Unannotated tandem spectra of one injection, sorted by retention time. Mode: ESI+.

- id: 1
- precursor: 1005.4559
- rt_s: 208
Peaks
532.243 -> I=100
1005.451 -> I=96
856.404 -> I=32
515.248 -> I=17
383.194 -> I=16
857.415 -> I=16
534.244 -> I=15
757.337 -> I=12
758.339 -> I=11
456.194 -> I=11
533.240 -> I=11
384.191 -> I=10
633.294 -> I=8
284.123 -> I=8

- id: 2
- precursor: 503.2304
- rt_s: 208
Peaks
263.136 -> I=100
173.128 -> I=87
215.140 -> I=69
237.123 -> I=63
129.102 -> I=50
270.178 -> I=49
166.088 -> I=43
159.088 -> I=41
120.082 -> I=38
235.116 -> I=37
242.150 -> I=34
110.073 -> I=31
486.255 -> I=31
150.060 -> I=29

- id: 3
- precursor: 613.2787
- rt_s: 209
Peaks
136.076 -> I=100
520.248 -> I=44
159.075 -> I=28
221.092 -> I=26
548.284 -> I=26
187.070 -> I=23
350.133 -> I=23
237.124 -> I=22
435.202 -> I=21
613.276 -> I=21
445.726 -> I=17
292.132 -> I=16
215.133 -> I=12
187.106 -> I=12

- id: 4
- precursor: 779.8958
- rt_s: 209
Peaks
779.893 -> I=100
581.275 -> I=7
777.367 -> I=7
778.375 -> I=6
777.877 -> I=5
757.907 -> I=5
771.885 -> I=5
573.796 -> I=5
771.398 -> I=4
656.323 -> I=4
723.361 -> I=4
558.285 -> I=4
562.564 -> I=4
503.215 -> I=4

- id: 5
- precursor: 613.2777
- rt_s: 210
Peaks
136.075 -> I=100
187.070 -> I=47
613.278 -> I=36
159.076 -> I=36
520.243 -> I=32
520.746 -> I=29
435.202 -> I=29
548.284 -> I=23
221.092 -> I=22
407.155 -> I=19
237.126 -> I=18
350.136 -> I=16
306.156 -> I=15
292.129 -> I=12

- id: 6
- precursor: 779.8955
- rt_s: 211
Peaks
779.894 -> I=100
777.871 -> I=5
778.374 -> I=4
776.896 -> I=3
312.193 -> I=3
187.113 -> I=3
662.348 -> I=3
470.225 -> I=3
307.140 -> I=3
355.163 -> I=2
292.111 -> I=2
171.111 -> I=2
776.393 -> I=2
745.276 -> I=2

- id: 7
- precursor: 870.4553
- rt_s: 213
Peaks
628.330 -> I=100
870.455 -> I=83
739.360 -> I=39
398.168 -> I=36
497.235 -> I=34
629.336 -> I=32
740.360 -> I=21
721.351 -> I=18
640.300 -> I=18
641.293 -> I=18
498.237 -> I=11
511.249 -> I=11
610.314 -> I=10
611.307 -> I=9

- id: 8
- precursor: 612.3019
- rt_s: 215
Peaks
237.123 -> I=100
612.300 -> I=72
265.118 -> I=62
474.911 -> I=22
523.928 -> I=20
235.120 -> I=20
524.264 -> I=18
238.126 -> I=18
475.245 -> I=13
110.070 -> I=11
589.330 -> I=11
412.184 -> I=9
266.122 -> I=9
442.887 -> I=9

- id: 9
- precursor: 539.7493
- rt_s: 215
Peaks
286.175 -> I=100
188.069 -> I=64
169.096 -> I=44
205.098 -> I=39
251.149 -> I=32
120.080 -> I=20
235.122 -> I=20
298.137 -> I=18
223.154 -> I=16
389.702 -> I=15
528.244 -> I=13
141.102 -> I=13
398.701 -> I=13
183.151 -> I=11

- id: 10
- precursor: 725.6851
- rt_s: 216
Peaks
725.686 -> I=100
678.329 -> I=15
136.077 -> I=12
677.980 -> I=11
229.160 -> I=9
237.122 -> I=9
159.094 -> I=9
568.783 -> I=9
497.240 -> I=9
475.250 -> I=9
265.117 -> I=7
187.107 -> I=7
649.817 -> I=7
723.388 -> I=7

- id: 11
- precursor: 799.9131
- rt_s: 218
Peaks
799.910 -> I=100
613.354 -> I=64
512.302 -> I=25
770.635 -> I=23
265.118 -> I=21
614.362 -> I=17
770.890 -> I=15
770.398 -> I=13
734.127 -> I=12
237.122 -> I=12
771.138 -> I=11
189.119 -> I=11
615.356 -> I=10
412.186 -> I=10

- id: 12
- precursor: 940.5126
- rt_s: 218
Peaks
940.513 -> I=100
446.258 -> I=12
741.345 -> I=3
680.365 -> I=2
261.157 -> I=2
593.329 -> I=2
503.241 -> I=2
742.359 -> I=2
447.262 -> I=2
791.878 -> I=1
330.194 -> I=1
799.363 -> I=1
428.244 -> I=1
790.887 -> I=1

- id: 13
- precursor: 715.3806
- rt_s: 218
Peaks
486.256 -> I=100
713.372 -> I=58
715.376 -> I=52
712.425 -> I=37
397.203 -> I=26
116.069 -> I=22
487.258 -> I=20
229.153 -> I=16
373.130 -> I=16
136.077 -> I=14
217.112 -> I=13
599.293 -> I=11
284.120 -> I=11
610.321 -> I=10

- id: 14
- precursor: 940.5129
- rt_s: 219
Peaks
940.512 -> I=100
446.261 -> I=12
447.266 -> I=3
593.321 -> I=3
680.361 -> I=3
477.245 -> I=2
428.249 -> I=1
681.364 -> I=1
922.510 -> I=1
348.186 -> I=1
261.161 -> I=1
780.406 -> I=1
448.263 -> I=1
923.513 -> I=1

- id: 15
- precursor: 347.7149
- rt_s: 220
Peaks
251.148 -> I=100
223.152 -> I=68
110.072 -> I=53
178.134 -> I=44
344.174 -> I=37
86.097 -> I=27
136.074 -> I=22
160.040 -> I=21
132.101 -> I=21
120.081 -> I=20
201.123 -> I=16
197.135 -> I=16
252.157 -> I=13
224.160 -> I=13

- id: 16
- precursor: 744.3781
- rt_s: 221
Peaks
744.378 -> I=100
229.153 -> I=17
742.391 -> I=14
631.302 -> I=9
742.472 -> I=8
413.234 -> I=8
182.079 -> I=8
260.092 -> I=7
733.678 -> I=7
229.130 -> I=7
139.093 -> I=7
612.253 -> I=7
695.308 -> I=7
132.115 -> I=6

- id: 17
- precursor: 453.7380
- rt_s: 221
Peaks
173.129 -> I=100
451.230 -> I=59
230.079 -> I=59
288.202 -> I=50
120.081 -> I=42
417.247 -> I=40
201.123 -> I=38
254.160 -> I=33
304.161 -> I=29
136.075 -> I=27
202.082 -> I=25
281.118 -> I=19
343.160 -> I=19
416.187 -> I=19

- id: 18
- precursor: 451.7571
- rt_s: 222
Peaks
173.129 -> I=100
230.076 -> I=82
417.244 -> I=75
202.082 -> I=43
288.200 -> I=37
281.111 -> I=33
120.082 -> I=25
184.070 -> I=24
343.161 -> I=19
401.226 -> I=18
143.044 -> I=18
201.125 -> I=17
351.701 -> I=16
304.159 -> I=16

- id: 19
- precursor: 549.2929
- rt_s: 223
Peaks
494.271 -> I=100
187.144 -> I=98
227.113 -> I=65
280.140 -> I=45
215.138 -> I=30
393.224 -> I=26
120.080 -> I=25
495.271 -> I=24
110.072 -> I=18
326.181 -> I=17
417.716 -> I=16
251.150 -> I=13
228.116 -> I=11
209.103 -> I=11

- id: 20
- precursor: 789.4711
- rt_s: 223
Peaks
640.363 -> I=100
789.468 -> I=95
353.216 -> I=63
541.295 -> I=56
622.352 -> I=46
523.290 -> I=46
272.161 -> I=45
270.142 -> I=40
658.373 -> I=39
641.365 -> I=38
185.128 -> I=36
254.150 -> I=35
288.152 -> I=34
623.360 -> I=30

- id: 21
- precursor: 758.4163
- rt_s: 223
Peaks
187.108 -> I=100
665.363 -> I=28
758.413 -> I=24
288.154 -> I=21
665.864 -> I=18
666.380 -> I=8
614.841 -> I=8
289.154 -> I=8
615.346 -> I=7
188.114 -> I=7
749.914 -> I=7
185.165 -> I=6
656.357 -> I=5
750.412 -> I=5

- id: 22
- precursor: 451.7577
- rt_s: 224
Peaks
173.128 -> I=100
401.228 -> I=19
254.160 -> I=17
351.698 -> I=15
302.169 -> I=11
201.122 -> I=10
237.132 -> I=7
373.235 -> I=7
202.081 -> I=7
230.075 -> I=7
174.131 -> I=7
384.206 -> I=7
86.097 -> I=6
417.244 -> I=6

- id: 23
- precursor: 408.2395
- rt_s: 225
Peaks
326.169 -> I=100
129.101 -> I=41
327.184 -> I=27
120.080 -> I=23
254.159 -> I=17
373.233 -> I=15
249.125 -> I=15
263.137 -> I=15
367.247 -> I=14
211.144 -> I=14
408.244 -> I=14
105.058 -> I=14
401.227 -> I=13
320.125 -> I=13

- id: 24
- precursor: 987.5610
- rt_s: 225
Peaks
987.559 -> I=100
539.249 -> I=17
586.928 -> I=12
580.330 -> I=11
657.375 -> I=10
756.442 -> I=10
969.010 -> I=10
941.469 -> I=9
833.198 -> I=9
985.589 -> I=9
940.492 -> I=9
985.451 -> I=9
628.334 -> I=9
700.391 -> I=9

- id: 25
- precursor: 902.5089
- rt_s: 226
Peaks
902.511 -> I=100
899.360 -> I=5
645.292 -> I=5
738.339 -> I=4
871.636 -> I=4
159.097 -> I=4
745.844 -> I=4
777.253 -> I=4
898.360 -> I=4
661.258 -> I=4
843.899 -> I=4
476.214 -> I=4
844.110 -> I=4
886.364 -> I=4

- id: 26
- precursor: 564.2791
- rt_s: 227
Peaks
302.149 -> I=100
303.150 -> I=29
136.077 -> I=27
188.070 -> I=26
120.080 -> I=21
110.072 -> I=19
235.142 -> I=16
205.096 -> I=15
129.101 -> I=14
263.136 -> I=10
465.207 -> I=9
237.118 -> I=8
166.058 -> I=8
235.116 -> I=7

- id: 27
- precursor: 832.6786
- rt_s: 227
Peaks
832.676 -> I=100
829.440 -> I=83
830.430 -> I=65
229.154 -> I=53
830.899 -> I=43
185.167 -> I=37
765.368 -> I=36
830.664 -> I=35
341.170 -> I=33
436.206 -> I=32
779.009 -> I=30
776.780 -> I=30
666.280 -> I=28
649.307 -> I=28

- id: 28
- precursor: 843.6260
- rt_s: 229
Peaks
843.626 -> I=100
840.158 -> I=1
839.115 -> I=1
839.353 -> I=1
415.235 -> I=1
603.301 -> I=1
818.591 -> I=1
841.379 -> I=1
761.587 -> I=1
822.724 -> I=1
665.855 -> I=1
841.931 -> I=1
840.785 -> I=1
841.459 -> I=1

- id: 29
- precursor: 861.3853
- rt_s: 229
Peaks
861.383 -> I=100
852.878 -> I=2
859.401 -> I=2
843.882 -> I=2
789.041 -> I=2
858.896 -> I=1
859.513 -> I=1
341.191 -> I=1
856.882 -> I=1
853.095 -> I=1
603.276 -> I=1
853.596 -> I=1
857.679 -> I=1
611.302 -> I=1

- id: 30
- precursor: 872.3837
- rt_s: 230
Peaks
872.383 -> I=100
869.890 -> I=26
229.156 -> I=14
870.160 -> I=14
870.129 -> I=13
696.294 -> I=13
187.110 -> I=13
869.629 -> I=13
870.412 -> I=11
843.632 -> I=11
843.138 -> I=9
869.367 -> I=9
859.214 -> I=9
725.848 -> I=8

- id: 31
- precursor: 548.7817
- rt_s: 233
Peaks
417.715 -> I=100
235.144 -> I=43
418.215 -> I=38
136.076 -> I=32
263.140 -> I=13
418.721 -> I=13
256.142 -> I=11
284.139 -> I=9
236.145 -> I=7
408.712 -> I=7
499.248 -> I=7
450.243 -> I=5
499.745 -> I=4
344.181 -> I=4

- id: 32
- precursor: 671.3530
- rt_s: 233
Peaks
263.140 -> I=100
264.145 -> I=23
120.080 -> I=19
457.273 -> I=10
585.303 -> I=8
671.357 -> I=7
209.090 -> I=7
313.155 -> I=7
136.075 -> I=7
229.164 -> I=6
477.246 -> I=5
668.863 -> I=5
227.099 -> I=5
323.169 -> I=5

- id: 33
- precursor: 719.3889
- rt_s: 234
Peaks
286.176 -> I=100
719.382 -> I=18
287.179 -> I=15
215.137 -> I=12
169.096 -> I=11
387.221 -> I=11
607.355 -> I=10
343.159 -> I=9
710.391 -> I=7
576.808 -> I=7
456.252 -> I=6
415.230 -> I=6
141.101 -> I=6
661.352 -> I=5

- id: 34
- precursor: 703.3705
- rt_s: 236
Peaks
703.367 -> I=100
237.123 -> I=34
265.116 -> I=22
701.360 -> I=20
699.606 -> I=17
701.557 -> I=15
588.289 -> I=14
644.830 -> I=14
110.070 -> I=10
235.121 -> I=10
645.830 -> I=9
136.077 -> I=9
231.171 -> I=9
129.103 -> I=8

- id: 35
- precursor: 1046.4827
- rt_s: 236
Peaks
1046.479 -> I=100
757.323 -> I=47
685.395 -> I=44
279.133 -> I=33
644.244 -> I=27
686.387 -> I=27
504.244 -> I=25
915.384 -> I=16
758.308 -> I=13
844.343 -> I=12
573.190 -> I=11
862.412 -> I=10
396.221 -> I=10
505.248 -> I=10

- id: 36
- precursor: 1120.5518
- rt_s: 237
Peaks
1120.551 -> I=100
628.333 -> I=44
629.323 -> I=21
989.456 -> I=17
741.417 -> I=14
497.249 -> I=12
990.479 -> I=7
398.156 -> I=6
614.393 -> I=5
842.207 -> I=5
705.305 -> I=5
991.483 -> I=4
611.305 -> I=4
1009.830 -> I=4

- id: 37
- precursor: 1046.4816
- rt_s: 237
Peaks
1046.481 -> I=100
757.321 -> I=64
644.229 -> I=42
685.383 -> I=33
758.323 -> I=28
897.376 -> I=25
844.355 -> I=22
686.387 -> I=19
915.408 -> I=17
845.348 -> I=11
274.090 -> I=10
279.137 -> I=10
785.279 -> I=10
1028.478 -> I=9

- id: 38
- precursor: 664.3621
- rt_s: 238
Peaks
245.078 -> I=100
299.171 -> I=65
215.139 -> I=58
664.369 -> I=45
415.253 -> I=40
492.741 -> I=38
661.363 -> I=37
557.371 -> I=36
173.087 -> I=31
344.148 -> I=29
606.312 -> I=27
591.827 -> I=26
217.085 -> I=25
619.380 -> I=24

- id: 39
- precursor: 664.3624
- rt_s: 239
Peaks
245.078 -> I=100
415.255 -> I=54
344.145 -> I=46
605.824 -> I=41
299.173 -> I=39
664.365 -> I=39
557.371 -> I=38
300.176 -> I=33
217.080 -> I=29
416.259 -> I=28
492.739 -> I=24
231.167 -> I=23
542.325 -> I=21
447.235 -> I=20

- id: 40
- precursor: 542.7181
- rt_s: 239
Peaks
542.716 -> I=100
486.176 -> I=20
485.203 -> I=17
427.690 -> I=16
428.663 -> I=14
362.167 -> I=13
486.677 -> I=13
159.093 -> I=11
371.150 -> I=9
136.073 -> I=8
229.151 -> I=8
485.699 -> I=8
428.193 -> I=8
534.205 -> I=7

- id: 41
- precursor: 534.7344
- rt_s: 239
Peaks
132.103 -> I=100
231.060 -> I=77
203.135 -> I=47
120.081 -> I=46
185.054 -> I=46
156.078 -> I=44
251.118 -> I=40
203.068 -> I=39
129.102 -> I=35
104.052 -> I=34
534.732 -> I=33
212.101 -> I=31
420.214 -> I=31
136.076 -> I=30

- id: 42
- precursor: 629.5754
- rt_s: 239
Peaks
212.102 -> I=100
231.060 -> I=89
283.141 -> I=64
539.307 -> I=50
363.111 -> I=28
568.309 -> I=26
203.067 -> I=26
215.137 -> I=23
104.055 -> I=22
586.348 -> I=22
398.166 -> I=21
185.054 -> I=21
362.102 -> I=19
629.571 -> I=18

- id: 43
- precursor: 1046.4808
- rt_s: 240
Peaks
1046.482 -> I=100
757.316 -> I=45
685.388 -> I=33
644.235 -> I=25
915.391 -> I=21
897.382 -> I=17
758.318 -> I=15
686.388 -> I=13
645.234 -> I=12
396.222 -> I=12
844.342 -> I=11
898.379 -> I=9
739.325 -> I=8
845.342 -> I=8

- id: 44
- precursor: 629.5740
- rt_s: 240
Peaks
283.141 -> I=100
231.062 -> I=65
212.100 -> I=50
104.054 -> I=48
351.203 -> I=34
203.066 -> I=28
215.140 -> I=27
483.254 -> I=27
539.295 -> I=27
586.986 -> I=24
587.341 -> I=23
554.286 -> I=23
185.055 -> I=23
586.328 -> I=21

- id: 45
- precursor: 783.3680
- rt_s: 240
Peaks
415.233 -> I=100
369.138 -> I=92
183.150 -> I=51
466.190 -> I=45
211.144 -> I=34
416.237 -> I=24
579.279 -> I=24
551.277 -> I=17
467.199 -> I=14
229.156 -> I=12
370.142 -> I=11
318.180 -> I=11
635.320 -> I=10
468.191 -> I=8

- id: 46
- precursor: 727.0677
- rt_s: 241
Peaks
727.064 -> I=100
516.311 -> I=22
237.136 -> I=22
702.390 -> I=18
517.279 -> I=16
725.406 -> I=15
596.827 -> I=12
350.221 -> I=11
232.132 -> I=11
725.359 -> I=10
166.062 -> I=9
451.265 -> I=9
687.703 -> I=8
517.325 -> I=7

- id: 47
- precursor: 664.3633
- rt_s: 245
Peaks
245.076 -> I=100
664.360 -> I=50
557.374 -> I=40
344.146 -> I=40
605.826 -> I=24
217.081 -> I=23
549.282 -> I=21
542.328 -> I=18
492.739 -> I=18
231.170 -> I=17
246.079 -> I=14
606.325 -> I=13
558.381 -> I=12
549.786 -> I=12

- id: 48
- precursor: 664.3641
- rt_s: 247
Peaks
245.076 -> I=100
664.361 -> I=46
557.376 -> I=36
605.825 -> I=28
344.144 -> I=26
549.280 -> I=23
217.082 -> I=20
542.328 -> I=18
658.275 -> I=16
606.317 -> I=15
401.167 -> I=14
549.788 -> I=12
542.831 -> I=12
591.828 -> I=12

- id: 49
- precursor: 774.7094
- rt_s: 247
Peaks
774.710 -> I=100
771.411 -> I=9
649.809 -> I=7
719.676 -> I=6
770.923 -> I=5
214.118 -> I=5
713.868 -> I=4
475.254 -> I=4
568.781 -> I=4
440.237 -> I=4
727.682 -> I=4
329.156 -> I=4
771.914 -> I=3
344.250 -> I=3

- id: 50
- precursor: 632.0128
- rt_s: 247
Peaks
632.012 -> I=100
237.131 -> I=18
136.077 -> I=17
591.017 -> I=15
629.571 -> I=14
173.129 -> I=13
245.078 -> I=12
229.158 -> I=11
201.123 -> I=11
630.302 -> I=10
86.096 -> I=9
278.148 -> I=8
329.151 -> I=8
613.338 -> I=8

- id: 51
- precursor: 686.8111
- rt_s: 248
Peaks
686.812 -> I=100
136.075 -> I=71
453.228 -> I=57
593.775 -> I=53
582.265 -> I=41
478.189 -> I=38
187.069 -> I=37
594.284 -> I=34
538.756 -> I=32
350.133 -> I=24
407.152 -> I=22
189.084 -> I=22
594.779 -> I=18
604.784 -> I=18

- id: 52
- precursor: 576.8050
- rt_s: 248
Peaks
219.148 -> I=100
247.144 -> I=50
120.082 -> I=35
576.803 -> I=34
565.319 -> I=28
564.314 -> I=27
417.247 -> I=22
220.152 -> I=18
159.091 -> I=13
476.211 -> I=12
361.182 -> I=11
362.207 -> I=11
230.079 -> I=10
300.167 -> I=9

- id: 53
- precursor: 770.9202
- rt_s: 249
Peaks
770.916 -> I=100
458.187 -> I=27
186.124 -> I=25
712.378 -> I=24
557.376 -> I=20
712.879 -> I=19
655.841 -> I=18
557.254 -> I=18
214.118 -> I=15
656.338 -> I=13
459.195 -> I=10
329.145 -> I=9
231.169 -> I=9
713.383 -> I=9

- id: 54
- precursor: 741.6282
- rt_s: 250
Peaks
187.143 -> I=100
741.627 -> I=54
215.137 -> I=29
450.258 -> I=21
450.757 -> I=14
217.117 -> I=13
665.366 -> I=10
500.772 -> I=10
683.383 -> I=9
614.836 -> I=8
719.415 -> I=7
315.188 -> I=7
731.170 -> I=7
558.306 -> I=6

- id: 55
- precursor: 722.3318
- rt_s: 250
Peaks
722.328 -> I=100
258.108 -> I=44
582.271 -> I=27
265.117 -> I=22
478.192 -> I=20
549.229 -> I=19
136.075 -> I=17
359.170 -> I=14
574.267 -> I=14
129.063 -> I=13
316.144 -> I=12
678.280 -> I=12
421.177 -> I=11
315.127 -> I=11

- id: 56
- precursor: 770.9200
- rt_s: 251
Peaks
770.915 -> I=100
458.186 -> I=49
214.117 -> I=28
656.347 -> I=27
712.373 -> I=26
655.840 -> I=24
186.124 -> I=21
712.876 -> I=19
557.252 -> I=17
344.253 -> I=15
557.367 -> I=14
329.147 -> I=13
231.167 -> I=13
741.484 -> I=11

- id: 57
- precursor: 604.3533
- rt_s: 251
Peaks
229.154 -> I=100
230.160 -> I=19
86.098 -> I=16
604.352 -> I=7
584.306 -> I=6
159.090 -> I=6
217.147 -> I=5
141.071 -> I=5
542.290 -> I=5
345.134 -> I=5
313.152 -> I=5
153.070 -> I=5
487.270 -> I=4
201.123 -> I=4

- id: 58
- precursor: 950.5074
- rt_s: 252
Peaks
729.393 -> I=100
730.399 -> I=48
876.454 -> I=45
614.331 -> I=40
318.146 -> I=21
877.461 -> I=19
116.070 -> I=17
472.261 -> I=17
472.213 -> I=16
415.230 -> I=14
557.302 -> I=14
731.394 -> I=14
585.309 -> I=13
458.240 -> I=13

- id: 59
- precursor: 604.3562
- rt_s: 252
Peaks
229.155 -> I=100
230.158 -> I=16
604.353 -> I=13
110.070 -> I=10
86.096 -> I=9
263.137 -> I=7
433.750 -> I=6
215.141 -> I=5
601.281 -> I=4
121.085 -> I=4
467.769 -> I=4
320.174 -> I=4
596.332 -> I=4
326.182 -> I=3

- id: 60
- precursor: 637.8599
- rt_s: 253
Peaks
247.143 -> I=100
219.147 -> I=65
460.256 -> I=33
637.855 -> I=32
248.145 -> I=27
233.165 -> I=27
635.839 -> I=26
544.299 -> I=25
215.138 -> I=24
514.791 -> I=24
189.121 -> I=22
220.151 -> I=22
573.343 -> I=21
579.318 -> I=18

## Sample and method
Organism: Homo sapiens
Acquired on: maXis
Extract: ethyl acetate and methanol
Method: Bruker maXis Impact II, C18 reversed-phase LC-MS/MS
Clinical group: cystic fibrosis
Material: sputum
Study: Longitudinal CF Sputum Samples
Accession: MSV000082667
